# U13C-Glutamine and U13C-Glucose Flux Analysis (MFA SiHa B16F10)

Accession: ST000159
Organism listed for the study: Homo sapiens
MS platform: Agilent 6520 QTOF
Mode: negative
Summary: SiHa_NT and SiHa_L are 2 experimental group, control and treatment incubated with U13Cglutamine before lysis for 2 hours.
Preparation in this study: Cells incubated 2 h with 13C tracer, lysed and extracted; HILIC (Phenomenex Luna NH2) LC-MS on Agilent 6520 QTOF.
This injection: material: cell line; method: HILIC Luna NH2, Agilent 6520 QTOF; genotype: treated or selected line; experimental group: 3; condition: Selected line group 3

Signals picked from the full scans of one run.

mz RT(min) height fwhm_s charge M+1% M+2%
653.031 16.28 1.0e3 11 - - -
535.039 16.30 3.5e3 21 - - -
587.029 16.30 3.4e3 17 1 24 16
603.005 16.30 2.5e3 17 - - -
600.075 16.30 2.4e3 19 - - -
590.040 16.30 2.1e3 19 1 48 -
304.058 16.30 1.9e3 17 - - -
468.130 16.30 1.4e3 20 - - -
177.040 16.30 1.4e3 23 - - -
601.063 16.30 1.2e3 19 - - -
485.019 16.30 1.1e3 18 - - -
300.048 16.30 1.0e3 9 - - -
323.029 16.31 2.7e3 35 - - -
348.086 16.31 2.3e3 24 - - -
247.035 16.31 1.7e3 12 - - -
138.978 16.31 1.5e3 6 - - -
152.932 16.31 1.2e3 51 - - -
530.058 16.31 1.1e3 21 - - -
485.015 16.31 1.0e3 10 - - -
292.890 16.35 1.8e3 5 - - -
596.060 16.35 1.8e3 19 - - -
645.032 16.35 1.6e3 21 - - -
646.991 16.35 1.6e3 11 - - -
686.099 16.35 1.3e3 15 1 49 -
155.948 16.35 1.3e3 28 - - -
540.053 16.35 1.1e3 11 - - -
447.062 16.36 3.2e3 19 - - -
287.539 16.36 2.3e3 18 - - -
463.037 16.36 2.2e3 22 - - -
597.063 16.36 2.0e3 20 - - -
389.988 16.36 1.5e3 10 - - -
712.999 16.36 1.1e3 12 - - -
368.061 16.36 1.1e3 14 - - -
464.046 16.38 1.2e3 18 - - -
481.100 16.38 1.2e3 23 - - -
312.002 16.38 1.1e3 10 - - -
196.001 16.38 9.9e2 8 - - -
669.135 16.40 2.2e3 20 1 29 -
331.977 16.40 1.2e3 8 - - -
545.030 16.40 1.0e3 12 - - -
282.027 16.40 9.8e2 11 - - -
215.974 16.41 2.7e3 17 - - -
529.049 16.41 2.6e3 25 - - -
349.050 16.41 2.2e3 13 - - -
706.992 16.41 1.9e3 14 - - -
728.975 16.41 1.8e3 15 - - -
291.019 16.41 1.7e3 12 - - -
231.021 16.41 1.1e3 11 - - -
696.034 16.41 1.0e3 14 - - -
448.059 16.41 1.0e3 8 - - -
523.047 16.43 2.9e3 14 1 29 -
293.966 16.43 1.6e3 10 - - -
271.984 16.43 1.6e3 11 - - -
176.928 16.43 1.5e3 29 - - -
300.045 16.43 1.4e3 12 - - -
406.038 16.43 1.3e3 14 - - -
253.913 16.43 1.1e3 9 - - -
251.994 16.45 3.5e3 17 - - -
194.918 16.45 3.0e3 6 - - -
691.019 16.45 2.1e3 15 - - -
384.986 16.45 1.7e3 23 - - -
156.942 16.45 1.5e3 13 - - -
319.044 16.45 1.4e3 19 - - -
308.883 16.45 1.3e3 8 - - -
216.910 16.46 2.7e3 9 - - -
289.039 16.46 2.2e3 16 - - -
330.875 16.46 1.7e3 8 - - -
346.836 16.46 1.4e3 17 - - -
348.904 16.46 1.3e3 10 - - -
193.051 16.46 1.2e3 11 - - -
356.990 16.46 1.1e3 15 - - -
363.010 16.48 3.2e3 11 - - -
336.897 16.48 2.5e3 28 - - -
274.893 16.48 2.5e3 16 - - -
350.844 16.48 1.4e3 4 - - -
525.051 16.48 1.1e3 20 - - -
270.936 16.50 1.8e3 13 - - -
198.956 16.50 1.6e3 12 - - -
482.102 16.50 1.2e3 16 - - -
134.968 16.50 1.2e3 19 - - -
296.057 16.51 3.5e3 17 - - -
334.863 16.51 1.6e3 20 - - -
384.992 16.51 1.6e3 12 - - -
308.879 16.51 1.4e3 5 - - -
276.856 16.51 1.3e3 9 - - -
234.912 16.51 1.1e3 11 - - -
330.977 16.51 1.1e3 13 - - -
172.006 16.51 1.0e3 15 - - -
287.956 16.51 1.0e3 13 - - -
405.039 16.51 1.0e3 7 - - -
188.961 16.53 3.0e3 7 - - -
266.941 16.53 2.8e3 10 - - -
150.936 16.53 1.7e3 91 - - -
172.002 16.53 1.5e3 11 - - -
327.959 16.53 1.4e3 9 - - -
236.908 16.53 1.4e3 15 - - -
366.931 16.53 1.3e3 10 - - -
249.977 16.53 1.0e3 12 - - -
263.009 16.55 3.2e3 30 - - -
354.046 16.55 2.4e3 17 - - -
